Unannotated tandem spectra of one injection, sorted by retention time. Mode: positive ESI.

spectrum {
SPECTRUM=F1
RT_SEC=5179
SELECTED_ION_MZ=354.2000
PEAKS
m=118.1446;h=54
m=175.1189;h=100
m=175.8441;h=9
m=294.3326;h=4
m=296.3705;h=5
m=335.3775;h=8
m=336.6778;h=35
}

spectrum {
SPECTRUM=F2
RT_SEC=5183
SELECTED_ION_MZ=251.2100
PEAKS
m=117.1430;h=5
m=149.1928;h=3
m=152.1922;h=3
m=153.1725;h=15
m=154.1829;h=100
m=175.1301;h=4
m=191.2137;h=22
m=192.1503;h=5
m=209.2270;h=6
m=233.2894;h=42
}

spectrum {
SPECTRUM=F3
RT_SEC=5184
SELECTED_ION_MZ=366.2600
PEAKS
m=97.1016;h=18
m=100.9103;h=14
m=101.0599;h=19
m=154.1206;h=100
m=157.1973;h=14
m=184.1125;h=15
m=260.2118;h=18
m=262.1361;h=20
m=292.1277;h=17
m=316.8557;h=15
m=320.2942;h=28
m=324.1719;h=15
m=336.7154;h=15
m=348.2165;h=30
}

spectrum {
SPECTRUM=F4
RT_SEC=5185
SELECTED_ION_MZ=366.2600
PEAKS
m=154.0665;h=18
m=240.2973;h=5
m=265.1522;h=6
m=279.3288;h=9
m=281.2850;h=8
m=294.3684;h=12
m=306.2567;h=35
m=307.1977;h=12
m=308.3551;h=17
m=320.7492;h=12
m=324.2545;h=18
m=330.3871;h=11
m=348.4242;h=100
m=349.4198;h=32
}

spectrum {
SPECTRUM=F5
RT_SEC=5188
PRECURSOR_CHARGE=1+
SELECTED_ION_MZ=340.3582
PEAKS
m=223.2043;h=8
m=224.0124;h=12
m=253.2883;h=12
m=255.0569;h=21
m=267.9266;h=11
m=281.2605;h=24
m=282.2438;h=14
m=284.3560;h=17
m=295.2975;h=22
m=298.3143;h=21
m=305.2820;h=10
m=322.3055;h=100
m=323.3421;h=62
m=324.1975;h=10
}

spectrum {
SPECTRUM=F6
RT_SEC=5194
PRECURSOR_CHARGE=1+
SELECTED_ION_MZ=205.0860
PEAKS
m=78.1013;h=8
m=90.0071;h=4
m=125.0822;h=5
m=147.1913;h=6
m=148.9514;h=66
m=154.9768;h=3
m=163.1201;h=100
m=164.0587;h=35
m=188.2385;h=46
m=194.8794;h=4
}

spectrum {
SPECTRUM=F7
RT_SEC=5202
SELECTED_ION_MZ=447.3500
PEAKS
m=141.1541;h=48
m=149.1314;h=5
m=287.6943;h=7
m=289.1895;h=100
m=307.3134;h=29
m=361.7768;h=5
m=387.4153;h=8
m=388.4713;h=4
m=389.4142;h=11
m=402.7130;h=4
m=412.3664;h=4
m=429.4877;h=41
m=430.3986;h=19
m=431.2528;h=34
}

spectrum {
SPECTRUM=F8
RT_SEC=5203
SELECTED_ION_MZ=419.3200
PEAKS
m=123.1172;h=3
m=149.0232;h=40
m=359.8393;h=5
m=360.8387;h=100
m=378.8481;h=3
}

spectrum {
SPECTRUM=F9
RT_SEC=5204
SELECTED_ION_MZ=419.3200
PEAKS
m=127.1205;h=46
m=149.0910;h=12
m=275.2176;h=100
m=276.1408;h=5
m=293.3410;h=27
m=335.2955;h=3
m=346.4305;h=3
m=361.3148;h=9
m=363.3840;h=3
m=377.4148;h=3
m=402.4637;h=13
}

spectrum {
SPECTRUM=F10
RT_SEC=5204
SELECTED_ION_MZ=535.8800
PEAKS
m=149.0447;h=43
m=167.0554;h=13
m=281.0509;h=41
m=299.0616;h=76
m=302.9082;h=13
m=320.9188;h=29
m=322.9144;h=16
m=344.9760;h=19
m=358.8435;h=26
m=359.0276;h=12
m=415.0363;h=30
m=417.8568;h=100
m=451.8620;h=13
m=476.8698;h=68
}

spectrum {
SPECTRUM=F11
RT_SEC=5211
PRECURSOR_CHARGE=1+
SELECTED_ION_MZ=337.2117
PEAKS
m=137.1791;h=22
m=161.0753;h=12
m=186.1487;h=11
m=209.1691;h=19
m=253.0592;h=38
m=269.2896;h=11
m=277.3409;h=58
m=279.3499;h=92
m=280.3485;h=24
m=293.3357;h=19
m=295.2901;h=53
m=305.3240;h=22
m=318.7981;h=26
m=320.3095;h=100
}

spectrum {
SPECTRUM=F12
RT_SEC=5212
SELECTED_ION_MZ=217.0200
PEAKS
m=146.1937;h=7
m=157.1855;h=100
m=159.1656;h=6
m=176.0730;h=14
m=177.1071;h=9
m=200.1904;h=11
}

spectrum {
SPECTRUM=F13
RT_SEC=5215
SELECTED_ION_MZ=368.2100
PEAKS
m=132.1532;h=100
m=132.9166;h=5
m=351.3318;h=8
}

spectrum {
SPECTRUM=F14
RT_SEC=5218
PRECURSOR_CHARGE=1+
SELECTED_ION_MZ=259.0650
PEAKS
m=128.9682;h=16
m=146.1713;h=8
m=157.1338;h=12
m=162.1235;h=76
m=174.1212;h=11
m=183.0761;h=9
m=185.1955;h=100
m=186.1718;h=10
m=203.2479;h=38
m=204.0517;h=11
m=213.1775;h=25
m=217.2485;h=25
m=224.1654;h=12
m=242.2262;h=35
}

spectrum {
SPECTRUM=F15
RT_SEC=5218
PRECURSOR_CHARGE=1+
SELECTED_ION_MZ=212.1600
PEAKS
m=127.8865;h=4
m=152.1405;h=54
m=153.1931;h=66
m=156.1714;h=10
m=170.9001;h=4
m=181.0783;h=4
m=194.2146;h=100
}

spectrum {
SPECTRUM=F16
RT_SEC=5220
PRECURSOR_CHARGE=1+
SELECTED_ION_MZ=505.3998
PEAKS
m=345.4191;h=19
m=359.6850;h=37
m=389.3002;h=33
m=404.6735;h=18
m=420.2802;h=27
m=445.0467;h=20
m=445.6519;h=71
m=447.4621;h=57
m=449.3172;h=17
m=463.4894;h=41
m=464.7156;h=27
m=469.4937;h=22
m=488.4515;h=100
m=497.2401;h=93
}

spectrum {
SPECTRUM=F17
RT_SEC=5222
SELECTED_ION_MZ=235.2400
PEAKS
m=112.1248;h=12
m=119.1146;h=6
m=131.0328;h=4
m=132.1238;h=40
m=138.0843;h=98
m=139.9771;h=4
m=153.1890;h=32
m=154.0655;h=4
m=178.2256;h=100
m=180.1743;h=3
m=193.1578;h=81
m=194.0759;h=5
m=207.2444;h=11
m=217.2144;h=73
}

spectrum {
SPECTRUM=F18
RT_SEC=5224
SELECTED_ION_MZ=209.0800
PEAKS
m=149.1252;h=87
m=153.1121;h=5
m=167.1797;h=32
m=168.1955;h=6
m=191.1431;h=100
}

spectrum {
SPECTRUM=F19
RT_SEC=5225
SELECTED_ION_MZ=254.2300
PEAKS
m=138.1641;h=36
m=139.1245;h=19
m=152.1723;h=17
m=154.1954;h=9
m=155.0951;h=7
m=156.1671;h=6
m=180.2040;h=6
m=182.2260;h=35
m=194.2490;h=17
m=196.2104;h=69
m=197.1992;h=38
m=211.2269;h=6
m=236.2865;h=100
m=237.2547;h=39
}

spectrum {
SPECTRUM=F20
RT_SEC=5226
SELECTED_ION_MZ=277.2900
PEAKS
m=146.1809;h=100
m=147.0084;h=4
m=219.2191;h=5
m=221.2493;h=3
m=231.1942;h=3
m=234.2857;h=4
m=235.2585;h=4
m=259.2501;h=25
m=260.1841;h=4
}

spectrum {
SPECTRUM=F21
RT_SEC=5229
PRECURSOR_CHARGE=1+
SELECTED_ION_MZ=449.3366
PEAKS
m=91.0273;h=49
m=95.0856;h=78
m=97.1015;h=70
m=98.0184;h=48
m=109.1012;h=100
m=123.1174;h=88
m=179.0283;h=71
}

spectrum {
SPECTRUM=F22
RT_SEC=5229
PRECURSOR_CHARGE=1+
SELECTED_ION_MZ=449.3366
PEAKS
m=142.1785;h=7
m=290.3266;h=7
m=346.2503;h=7
m=347.2430;h=7
m=348.8823;h=10
m=363.9717;h=11
m=364.9402;h=9
m=389.3755;h=29
m=390.3740;h=11
m=391.4386;h=24
m=421.7487;h=6
m=431.5158;h=100
m=432.4559;h=24
m=433.4203;h=14
}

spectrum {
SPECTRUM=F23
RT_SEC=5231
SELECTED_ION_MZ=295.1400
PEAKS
m=118.9888;h=40
m=211.2611;h=58
m=234.2191;h=47
m=236.7871;h=54
m=250.1087;h=89
m=260.0905;h=50
m=267.2426;h=66
m=279.1862;h=100
m=293.1428;h=66
}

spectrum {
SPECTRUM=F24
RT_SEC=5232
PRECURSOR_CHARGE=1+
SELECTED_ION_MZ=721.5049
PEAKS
m=184.1364;h=28
m=595.6764;h=32
m=597.7307;h=29
m=636.5083;h=18
m=661.1598;h=45
m=661.8252;h=56
m=663.6837;h=30
m=677.0627;h=22
m=677.7925;h=18
m=685.7474;h=17
m=686.8112;h=18
m=702.8824;h=46
m=703.8639;h=100
m=704.7971;h=32
}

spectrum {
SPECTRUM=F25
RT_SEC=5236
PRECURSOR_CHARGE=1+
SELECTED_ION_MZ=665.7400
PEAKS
m=338.3783;h=4
m=352.3938;h=79
m=353.3972;h=22
m=356.3886;h=10
m=646.7220;h=23
m=647.7265;h=15
m=665.7365;h=100
}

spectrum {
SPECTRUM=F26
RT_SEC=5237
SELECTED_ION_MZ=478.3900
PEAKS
m=102.1281;h=5
m=109.1013;h=4
m=167.9928;h=3
m=263.9020;h=5
m=281.9124;h=4
m=304.9039;h=15
m=322.9149;h=34
m=359.8454;h=4
m=360.8391;h=34
m=418.8559;h=19
m=419.8529;h=100
}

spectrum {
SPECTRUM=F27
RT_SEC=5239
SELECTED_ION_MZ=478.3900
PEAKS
m=361.0750;h=20
m=392.8243;h=19
m=393.9618;h=35
m=418.1968;h=57
m=419.2375;h=45
m=420.1600;h=48
m=421.3640;h=14
m=432.6689;h=17
m=434.3764;h=22
m=437.3994;h=16
m=443.4445;h=14
m=459.8718;h=44
m=460.5426;h=100
m=461.5145;h=84
}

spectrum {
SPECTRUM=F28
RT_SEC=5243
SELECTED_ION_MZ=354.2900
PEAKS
m=103.1095;h=100
m=175.1616;h=59
m=294.2158;h=7
m=335.7920;h=4
m=337.3933;h=36
}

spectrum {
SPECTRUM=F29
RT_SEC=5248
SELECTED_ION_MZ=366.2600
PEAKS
m=154.1924;h=17
m=221.1037;h=7
m=250.3068;h=6
m=260.0361;h=5
m=281.1446;h=7
m=282.0799;h=14
m=306.3030;h=34
m=307.3325;h=12
m=308.3159;h=9
m=309.3137;h=7
m=336.1822;h=6
m=338.6563;h=9
m=348.3571;h=100
m=349.3093;h=49
}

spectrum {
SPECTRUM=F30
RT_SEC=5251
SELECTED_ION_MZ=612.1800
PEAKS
m=149.0448;h=12
m=221.0837;h=20
m=223.0800;h=8
m=239.0945;h=14
m=285.0097;h=13
m=287.0066;h=11
m=299.0617;h=16
m=301.0587;h=11
m=355.0696;h=57
m=356.0698;h=37
m=357.0670;h=100
m=402.9810;h=9
m=417.0347;h=11
m=420.9932;h=8
}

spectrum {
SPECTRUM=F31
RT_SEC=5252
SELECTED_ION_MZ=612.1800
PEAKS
m=221.1618;h=5
m=281.2312;h=5
m=283.2732;h=9
m=355.1580;h=68
m=356.1810;h=43
m=357.1608;h=100
m=373.1563;h=6
m=527.2900;h=10
m=551.4417;h=4
m=552.4653;h=6
m=579.1776;h=12
m=593.6927;h=16
m=594.6227;h=20
m=595.5958;h=11
}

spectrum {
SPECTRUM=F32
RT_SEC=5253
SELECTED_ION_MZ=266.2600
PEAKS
m=140.1753;h=14
m=180.2192;h=100
m=181.0478;h=9
m=194.2433;h=46
m=206.2513;h=8
m=208.2556;h=14
m=209.2219;h=67
m=209.9827;h=4
m=248.2527;h=32
}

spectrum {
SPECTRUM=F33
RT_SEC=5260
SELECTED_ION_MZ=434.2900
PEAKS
m=98.9842;h=100
m=154.0266;h=4
m=162.0086;h=8
m=166.1776;h=5
m=178.0273;h=11
m=208.0104;h=4
m=208.9516;h=10
m=210.9493;h=23
m=212.9460;h=7
m=222.2119;h=5
m=260.9606;h=5
m=349.7947;h=6
m=422.7767;h=5
}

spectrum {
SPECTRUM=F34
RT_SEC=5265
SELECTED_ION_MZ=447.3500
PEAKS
m=99.1152;h=15
m=141.1016;h=62
m=149.1567;h=4
m=235.2321;h=9
m=289.1526;h=100
m=307.2274;h=24
m=389.2727;h=9
m=430.3482;h=16
m=431.2222;h=33
}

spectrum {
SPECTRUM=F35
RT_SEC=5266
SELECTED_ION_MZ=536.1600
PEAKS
m=149.0448;h=53
m=167.0554;h=21
m=221.0841;h=10
m=223.0635;h=9
m=281.0511;h=56
m=299.0617;h=100
m=320.9193;h=14
m=322.9151;h=8
m=344.9763;h=29
m=358.8441;h=13
m=359.0284;h=15
m=415.0365;h=31
m=417.8571;h=51
m=476.8701;h=25
}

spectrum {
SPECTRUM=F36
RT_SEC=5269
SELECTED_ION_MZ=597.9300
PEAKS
m=265.2044;h=13
m=336.2530;h=10
m=482.3620;h=18
m=513.4197;h=63
m=521.7634;h=18
m=523.6228;h=13
m=537.7784;h=41
m=538.6895;h=31
m=540.5847;h=28
m=553.4957;h=11
m=561.5734;h=12
m=579.6994;h=58
m=580.6478;h=100
m=581.6641;h=71
}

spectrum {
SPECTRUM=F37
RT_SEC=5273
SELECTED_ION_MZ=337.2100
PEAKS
m=111.0704;h=14
m=123.0835;h=35
m=141.1530;h=22
m=156.1189;h=13
m=179.1257;h=100
m=195.1669;h=17
m=207.2177;h=38
m=252.1560;h=29
m=256.1729;h=12
m=278.2140;h=45
m=279.3408;h=61
m=295.3599;h=79
m=303.9343;h=16
}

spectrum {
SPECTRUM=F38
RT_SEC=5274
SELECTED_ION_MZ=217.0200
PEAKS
m=107.9273;h=3
m=131.8506;h=3
m=151.0933;h=4
m=159.1318;h=8
m=160.1122;h=5
m=160.9719;h=14
m=176.1520;h=20
m=177.0159;h=4
m=180.2080;h=9
m=181.9423;h=4
m=184.8311;h=5
m=189.2330;h=25
m=199.2046;h=100
m=200.1988;h=20
}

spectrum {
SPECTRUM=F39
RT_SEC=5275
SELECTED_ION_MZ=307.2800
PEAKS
m=109.0926;h=10
m=153.1773;h=100
m=180.2277;h=14
m=181.9453;h=9
m=209.7666;h=13
m=211.1089;h=24
m=217.2010;h=15
m=219.2664;h=7
m=223.1784;h=10
m=243.2884;h=7
m=263.7598;h=32
m=279.2901;h=6
}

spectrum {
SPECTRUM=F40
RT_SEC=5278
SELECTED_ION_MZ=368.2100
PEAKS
m=280.2565;h=5
m=283.2753;h=7
m=284.3282;h=5
m=290.2152;h=5
m=308.2350;h=56
m=309.3179;h=6
m=310.2900;h=13
m=311.1816;h=7
m=325.3405;h=7
m=326.3794;h=12
m=349.6669;h=17
m=350.4301;h=100
m=351.3692;h=29
m=360.1787;h=6
}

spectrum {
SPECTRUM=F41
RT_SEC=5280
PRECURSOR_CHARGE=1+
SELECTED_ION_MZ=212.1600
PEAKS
m=97.1071;h=9
m=113.0883;h=31
m=116.9152;h=6
m=128.1255;h=5
m=137.1239;h=7
m=139.1572;h=30
m=152.1751;h=74
m=154.1854;h=100
m=166.1041;h=7
m=168.2178;h=7
m=184.2361;h=20
m=194.1396;h=79
m=195.1711;h=32
m=210.2536;h=5
}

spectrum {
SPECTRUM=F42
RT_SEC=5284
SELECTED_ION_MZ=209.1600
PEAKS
m=123.0368;h=3
m=149.1046;h=70
m=150.9343;h=10
m=152.1209;h=25
m=152.8444;h=6
m=167.0190;h=41
m=167.8640;h=4
m=189.9867;h=6
m=191.2196;h=100
m=192.2035;h=10
m=209.1599;h=4
}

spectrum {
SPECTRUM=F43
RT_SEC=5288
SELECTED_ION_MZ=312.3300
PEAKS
m=142.1696;h=8
m=164.1938;h=7
m=212.2374;h=8
m=224.2694;h=6
m=227.1484;h=48
m=228.1737;h=8
m=232.2609;h=11
m=238.2566;h=7
m=239.2692;h=5
m=252.1881;h=95
m=254.3005;h=4
m=256.9775;h=7
m=285.0077;h=8
m=294.3526;h=100
}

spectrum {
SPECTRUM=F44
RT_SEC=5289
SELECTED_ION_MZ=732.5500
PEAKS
m=184.1207;h=100
m=465.4682;h=7
m=496.7729;h=7
m=547.5485;h=9
m=587.7744;h=6
m=591.6812;h=7
m=647.4026;h=15
m=648.3202;h=6
m=672.0681;h=7
m=672.8845;h=20
m=674.9526;h=14
m=714.0437;h=13
m=714.8635;h=37
m=715.8353;h=54
}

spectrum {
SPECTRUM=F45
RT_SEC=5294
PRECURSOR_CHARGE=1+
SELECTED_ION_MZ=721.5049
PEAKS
m=184.1396;h=65
m=443.4525;h=15
m=537.8577;h=17
m=575.6977;h=15
m=589.5212;h=14
m=595.5924;h=61
m=597.8230;h=19
m=636.8884;h=45
m=661.4032;h=74
m=663.5299;h=33
m=686.0905;h=19
m=702.9640;h=22
m=703.9062;h=100
m=704.8749;h=47
}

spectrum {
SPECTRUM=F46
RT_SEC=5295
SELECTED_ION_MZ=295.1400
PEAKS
m=125.1260;h=3
m=168.1184;h=3
m=198.2493;h=7
m=207.1247;h=3
m=221.1774;h=4
m=223.1711;h=5
m=235.2319;h=16
m=239.2012;h=6
m=253.2079;h=5
m=276.3182;h=4
m=277.3383;h=100
m=279.1205;h=3
}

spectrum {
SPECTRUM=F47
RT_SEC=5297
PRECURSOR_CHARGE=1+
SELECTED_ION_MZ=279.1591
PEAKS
m=149.1132;h=19
m=204.2209;h=8
m=205.1207;h=100
m=205.8677;h=13
}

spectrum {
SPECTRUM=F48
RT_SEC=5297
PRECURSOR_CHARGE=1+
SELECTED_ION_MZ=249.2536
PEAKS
m=132.1175;h=100
}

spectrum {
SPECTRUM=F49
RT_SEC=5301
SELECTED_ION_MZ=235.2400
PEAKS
m=113.1136;h=7
m=118.8648;h=18
m=132.1109;h=34
m=136.1393;h=17
m=137.1083;h=10
m=138.1241;h=100
m=138.8748;h=11
m=151.1649;h=8
m=165.2059;h=15
m=175.1926;h=43
m=176.1357;h=6
m=179.2149;h=8
m=193.1852;h=91
m=217.2727;h=100
}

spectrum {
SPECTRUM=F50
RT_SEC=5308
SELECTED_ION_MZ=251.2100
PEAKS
m=117.1250;h=5
m=124.1466;h=21
m=140.1403;h=4
m=154.1445;h=100
m=154.9947;h=6
m=175.1500;h=6
m=179.2211;h=27
m=193.2032;h=14
m=209.2576;h=7
m=215.1955;h=3
m=233.2175;h=57
m=234.2778;h=18
}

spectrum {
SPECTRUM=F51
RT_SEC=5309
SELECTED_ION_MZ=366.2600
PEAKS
m=109.1011;h=26
m=123.1159;h=20
m=126.1436;h=18
m=130.9658;h=17
m=154.1198;h=100
m=268.2985;h=31
m=281.1128;h=28
m=348.2163;h=17
}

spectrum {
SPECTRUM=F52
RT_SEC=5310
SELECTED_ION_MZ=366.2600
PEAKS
m=154.1646;h=10
m=212.2457;h=4
m=233.2535;h=5
m=249.1297;h=5
m=276.2962;h=5
m=283.3305;h=4
m=294.7194;h=8
m=304.3751;h=5
m=306.3744;h=37
m=323.3799;h=14
m=324.3142;h=11
m=348.4275;h=100
m=349.3954;h=35
m=357.8369;h=6
}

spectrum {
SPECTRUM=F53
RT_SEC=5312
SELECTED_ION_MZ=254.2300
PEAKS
m=138.1530;h=29
m=139.1676;h=21
m=152.1733;h=16
m=154.1857;h=12
m=155.1550;h=11
m=178.2012;h=19
m=179.2244;h=10
m=181.2350;h=29
m=182.2031;h=28
m=194.2130;h=16
m=196.2083;h=62
m=212.1194;h=14
m=236.2812;h=100
m=237.2399;h=49
}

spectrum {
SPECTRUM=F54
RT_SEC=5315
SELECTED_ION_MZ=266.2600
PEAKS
m=140.1815;h=11
m=151.0398;h=7
m=154.2023;h=12
m=166.1918;h=43
m=167.1786;h=58
m=180.2083;h=100
m=180.9995;h=5
m=194.2234;h=38
m=195.1807;h=4
m=206.1686;h=11
m=208.1951;h=8
m=209.2325;h=55
m=248.2039;h=23
m=249.2203;h=9
}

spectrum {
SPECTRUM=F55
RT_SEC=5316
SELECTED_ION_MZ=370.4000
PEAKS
m=266.2589;h=4
m=267.3104;h=4
m=268.2641;h=4
m=285.2123;h=6
m=310.3377;h=26
m=311.3260;h=6
m=312.3045;h=12
m=325.3691;h=5
m=326.3168;h=7
m=327.3028;h=6
m=328.3656;h=10
m=329.1574;h=7
m=352.4045;h=100
m=353.3986;h=29
}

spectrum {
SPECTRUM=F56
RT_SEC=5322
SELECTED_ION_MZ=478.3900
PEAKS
m=263.9015;h=5
m=304.9040;h=15
m=322.9146;h=31
m=359.8434;h=6
m=360.8385;h=30
m=418.8559;h=26
m=419.8525;h=100
m=437.8626;h=4
}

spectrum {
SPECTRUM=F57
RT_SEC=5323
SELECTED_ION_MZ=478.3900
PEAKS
m=359.6876;h=9
m=391.3926;h=11
m=393.2576;h=11
m=394.0200;h=10
m=418.3198;h=23
m=419.1874;h=32
m=420.2410;h=27
m=421.4049;h=9
m=434.3156;h=15
m=436.3399;h=18
m=442.7556;h=12
m=443.4480;h=8
m=460.4841;h=100
m=461.4617;h=46
}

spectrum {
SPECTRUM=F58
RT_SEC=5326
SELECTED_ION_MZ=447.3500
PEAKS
m=141.1817;h=100
m=149.1461;h=6
m=179.2206;h=7
m=235.2665;h=12
m=288.6853;h=30
m=289.3356;h=96
m=307.3713;h=44
m=362.2151;h=6
m=387.3283;h=16
m=389.4190;h=13
m=405.4344;h=9
m=429.4941;h=32
m=430.3477;h=24
m=431.3248;h=49
}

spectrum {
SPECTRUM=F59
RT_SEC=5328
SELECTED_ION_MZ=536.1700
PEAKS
m=149.0449;h=55
m=167.0553;h=19
m=221.0842;h=10
m=223.0632;h=9
m=281.0512;h=51
m=299.0618;h=100
m=320.9196;h=15
m=322.9152;h=9
m=344.9764;h=27
m=358.8440;h=14
m=359.0281;h=16
m=415.0366;h=31
m=417.8571;h=54
m=476.8702;h=31
}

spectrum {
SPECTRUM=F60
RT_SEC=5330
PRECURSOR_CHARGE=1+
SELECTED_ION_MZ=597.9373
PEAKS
m=369.6850;h=15
m=494.3083;h=28
m=513.3470;h=78
m=523.4850;h=13
m=536.6221;h=14
m=537.7530;h=28
m=538.6924;h=48
m=539.6334;h=16
m=552.7368;h=15
m=554.4182;h=14
m=563.6381;h=21
m=579.7794;h=67
m=580.7064;h=87
m=581.6967;h=100
}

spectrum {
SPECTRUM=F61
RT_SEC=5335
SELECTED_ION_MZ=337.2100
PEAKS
m=139.1393;h=22
m=179.2147;h=24
m=219.1702;h=28
m=221.2438;h=22
m=237.2073;h=19
m=249.2863;h=22
m=253.1694;h=18
m=278.3162;h=20
m=279.2693;h=100
m=280.3177;h=77
m=292.2185;h=19
m=293.2379;h=21
m=294.3114;h=21
m=303.3355;h=22
}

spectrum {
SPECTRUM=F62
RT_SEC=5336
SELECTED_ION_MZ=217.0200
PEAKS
m=125.1339;h=8
m=143.1598;h=9
m=144.0606;h=5
m=147.0532;h=9
m=155.0986;h=22
m=156.1858;h=11
m=157.2001;h=100
m=158.1047;h=35
m=159.1577;h=16
m=161.1440;h=6
m=174.1872;h=15
m=175.1878;h=13
m=176.0233;h=10
m=200.2087;h=22
}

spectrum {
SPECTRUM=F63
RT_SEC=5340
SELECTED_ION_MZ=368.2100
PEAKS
m=132.1482;h=100
m=132.8713;h=6
m=308.2525;h=7
m=350.3712;h=16
m=351.3799;h=5
}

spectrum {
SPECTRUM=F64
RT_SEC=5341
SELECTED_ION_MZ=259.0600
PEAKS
m=137.1740;h=4
m=185.2074;h=100
m=186.2351;h=6
m=198.2454;h=40
m=201.2456;h=22
m=216.1965;h=6
m=217.2055;h=36
m=223.2821;h=5
m=224.2526;h=3
m=228.2730;h=6
m=231.2887;h=20
m=232.2350;h=5
m=249.7447;h=4
}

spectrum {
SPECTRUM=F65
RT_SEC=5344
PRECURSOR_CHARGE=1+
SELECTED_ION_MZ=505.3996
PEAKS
m=281.2805;h=45
m=283.3156;h=26
m=385.4061;h=25
m=417.4072;h=35
m=421.2071;h=58
m=443.2464;h=40
m=445.4143;h=87
m=447.3886;h=84
m=459.5535;h=26
m=460.7147;h=37
m=463.3161;h=43
m=469.6778;h=26
m=488.5485;h=100
m=497.2523;h=53
}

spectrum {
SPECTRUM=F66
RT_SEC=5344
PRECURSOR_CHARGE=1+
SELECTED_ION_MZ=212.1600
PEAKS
m=100.1027;h=32
m=106.0710;h=4
m=108.0845;h=3
m=115.1100;h=3
m=123.9882;h=7
m=152.1244;h=54
m=153.1892;h=58
m=154.1748;h=84
m=155.2014;h=100
m=156.0188;h=9
m=178.2314;h=3
m=179.1851;h=6
m=195.9782;h=6
}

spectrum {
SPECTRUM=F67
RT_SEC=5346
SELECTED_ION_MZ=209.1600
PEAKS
m=149.0283;h=70
m=150.0105;h=4
m=151.1850;h=7
m=152.1867;h=18
m=163.1751;h=6
m=167.0822;h=31
m=167.9607;h=3
m=181.1746;h=5
m=191.0735;h=100
m=192.1831;h=10
}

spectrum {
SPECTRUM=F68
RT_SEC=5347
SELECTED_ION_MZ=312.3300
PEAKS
m=151.1486;h=15
m=177.1763;h=5
m=185.1839;h=6
m=210.1727;h=6
m=224.2380;h=16
m=227.1701;h=100
m=237.2661;h=20
m=240.2291;h=11
m=269.2016;h=9
m=270.3400;h=30
m=271.1305;h=6
m=277.3240;h=19
m=278.2621;h=14
m=295.3534;h=55
}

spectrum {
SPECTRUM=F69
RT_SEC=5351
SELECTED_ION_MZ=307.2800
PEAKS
m=137.0593;h=24
m=139.1599;h=18
m=149.1418;h=17
m=187.0547;h=33
m=198.1494;h=18
m=219.2623;h=20
m=236.2877;h=38
m=247.2861;h=100
m=251.1818;h=72
m=263.3209;h=14
m=267.1281;h=18
m=271.3247;h=42
m=279.2990;h=22
m=291.3591;h=22
}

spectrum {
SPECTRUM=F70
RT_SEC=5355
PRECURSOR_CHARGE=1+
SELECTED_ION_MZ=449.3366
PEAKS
m=362.3391;h=5
m=364.2827;h=16
m=375.4341;h=6
m=389.4286;h=19
m=390.2665;h=9
m=391.3291;h=23
m=392.3444;h=8
m=407.4250;h=5
m=413.3443;h=15
m=419.4386;h=10
m=422.4362;h=7
m=431.4668;h=100
m=432.4972;h=20
m=433.3348;h=7
}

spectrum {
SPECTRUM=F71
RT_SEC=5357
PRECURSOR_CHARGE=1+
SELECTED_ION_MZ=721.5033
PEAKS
m=184.1170;h=52
m=595.6215;h=31
m=597.8246;h=33
m=617.4824;h=13
m=636.3821;h=37
m=637.3753;h=15
m=662.0828;h=22
m=663.5040;h=37
m=674.6919;h=13
m=675.7786;h=16
m=702.9417;h=33
m=703.9071;h=100
m=704.8135;h=56
m=712.6548;h=19
}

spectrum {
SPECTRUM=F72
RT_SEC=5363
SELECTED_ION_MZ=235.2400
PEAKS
m=132.1653;h=40
m=136.1553;h=24
m=138.1806;h=100
m=149.1801;h=5
m=153.8328;h=3
m=175.2169;h=41
m=176.0576;h=10
m=177.0916;h=6
m=178.1985;h=69
m=193.1091;h=61
m=193.8262;h=4
m=218.2362;h=22
}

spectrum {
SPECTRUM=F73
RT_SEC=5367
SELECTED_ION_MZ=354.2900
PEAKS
m=103.1273;h=100
m=175.1349;h=67
m=337.3492;h=43
}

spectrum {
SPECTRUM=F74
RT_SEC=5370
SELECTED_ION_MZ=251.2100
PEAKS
m=107.9975;h=3
m=124.0934;h=16
m=134.1491;h=4
m=152.1570;h=6
m=154.2013;h=100
m=180.1410;h=8
m=181.1274;h=5
m=191.2277;h=16
m=194.2502;h=31
m=209.2457;h=6
m=215.2473;h=8
}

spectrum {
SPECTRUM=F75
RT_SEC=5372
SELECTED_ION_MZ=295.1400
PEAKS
m=115.1212;h=18
m=127.1443;h=12
m=137.1207;h=15
m=159.1387;h=14
m=193.8873;h=12
m=217.1586;h=12
m=220.2712;h=41
m=235.2891;h=100
m=249.2749;h=31
m=253.3157;h=42
m=254.2867;h=9
m=259.3197;h=53
}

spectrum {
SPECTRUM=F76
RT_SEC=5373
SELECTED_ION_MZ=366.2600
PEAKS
m=154.1199;h=100
m=192.9910;h=14
m=196.1647;h=13
m=222.1737;h=12
m=268.3043;h=29
m=273.9615;h=13
m=295.2725;h=15
m=306.2112;h=14
m=331.3398;h=16
}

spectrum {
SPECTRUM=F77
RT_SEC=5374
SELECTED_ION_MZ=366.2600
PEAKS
m=154.0715;h=13
m=188.8274;h=8
m=236.3000;h=4
m=281.2045;h=11
m=283.9144;h=6
m=307.3693;h=9
m=322.3715;h=5
m=324.6697;h=15
m=325.9908;h=6
m=340.1801;h=4
m=347.3311;h=4
m=348.4268;h=100
m=349.4319;h=30
m=357.9056;h=5
}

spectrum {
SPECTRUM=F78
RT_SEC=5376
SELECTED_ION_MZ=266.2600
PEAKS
m=141.1454;h=5
m=168.1322;h=13
m=171.1148;h=5
m=181.2171;h=18
m=207.2431;h=6
m=209.2597;h=100
m=209.9542;h=14
m=231.0983;h=4
m=239.2512;h=4
m=248.2858;h=36
}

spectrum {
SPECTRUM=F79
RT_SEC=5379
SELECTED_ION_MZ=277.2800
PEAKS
m=132.1619;h=100
m=165.1828;h=5
m=193.1932;h=9
m=199.2007;h=9
m=203.1999;h=8
m=217.2688;h=28
m=219.1727;h=8
m=221.2549;h=19
m=231.2291;h=17
m=233.2389;h=7
m=234.2760;h=10
m=241.2086;h=8
m=259.2328;h=58
m=260.2322;h=28
}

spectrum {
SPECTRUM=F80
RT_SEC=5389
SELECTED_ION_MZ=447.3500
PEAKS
m=99.1307;h=15
m=141.1223;h=63
m=235.2437;h=9
m=288.1135;h=6
m=289.1960;h=100
m=307.2377;h=28
m=362.1871;h=6
m=387.2711;h=10
m=389.3260;h=9
m=403.4325;h=6
m=412.3436;h=6
m=429.4419;h=33
m=430.3283;h=14
m=431.2017;h=41
}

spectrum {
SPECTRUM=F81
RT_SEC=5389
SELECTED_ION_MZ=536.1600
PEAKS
m=149.0449;h=35
m=167.0555;h=14
m=221.0841;h=9
m=223.0634;h=9
m=281.0512;h=51
m=299.0618;h=100
m=320.9193;h=11
m=344.9761;h=11
m=359.0283;h=16
m=415.0366;h=51
m=417.8572;h=27
m=451.8619;h=8
m=476.8701;h=71
m=503.1075;h=10
}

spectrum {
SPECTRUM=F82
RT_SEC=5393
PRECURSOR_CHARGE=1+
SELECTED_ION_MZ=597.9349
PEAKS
m=293.0587;h=20
m=493.5075;h=23
m=509.6001;h=21
m=513.4589;h=64
m=537.5889;h=30
m=538.3660;h=50
m=539.6349;h=29
m=540.4292;h=41
m=554.6785;h=28
m=560.7509;h=18
m=565.1211;h=20
m=579.8276;h=100
m=580.8674;h=95
m=581.7889;h=84
}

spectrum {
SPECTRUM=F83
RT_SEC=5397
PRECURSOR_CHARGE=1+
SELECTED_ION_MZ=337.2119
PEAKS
m=123.0587;h=4
m=137.8329;h=3
m=157.0984;h=3
m=180.1992;h=5
m=238.2936;h=4
m=248.2674;h=4
m=252.1299;h=6
m=253.1750;h=9
m=277.2915;h=39
m=278.3419;h=7
m=294.2718;h=5
m=304.3294;h=3
m=319.3680;h=100
m=320.3601;h=22
}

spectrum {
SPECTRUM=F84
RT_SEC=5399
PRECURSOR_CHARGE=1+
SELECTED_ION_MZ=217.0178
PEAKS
m=115.1196;h=8
m=125.0598;h=10
m=141.1530;h=9
m=143.1201;h=7
m=155.1880;h=23
m=157.1999;h=100
m=158.0822;h=34
m=161.1987;h=5
m=173.1736;h=38
m=174.2144;h=18
m=175.2211;h=19
m=176.0831;h=14
m=199.1890;h=47
m=200.1627;h=12
}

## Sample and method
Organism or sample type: Homo sapiens
Mass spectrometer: LTQ Orbitrap Velos
Preparation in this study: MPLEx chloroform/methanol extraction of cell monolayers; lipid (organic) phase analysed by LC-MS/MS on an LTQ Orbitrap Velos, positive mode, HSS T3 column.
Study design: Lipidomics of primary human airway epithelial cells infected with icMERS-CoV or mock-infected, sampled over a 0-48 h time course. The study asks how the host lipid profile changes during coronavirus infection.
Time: 36 h
Method: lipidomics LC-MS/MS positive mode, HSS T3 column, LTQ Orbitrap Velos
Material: primary human airway epithelial cells
Treatment: icMERS-CoV infection
Project: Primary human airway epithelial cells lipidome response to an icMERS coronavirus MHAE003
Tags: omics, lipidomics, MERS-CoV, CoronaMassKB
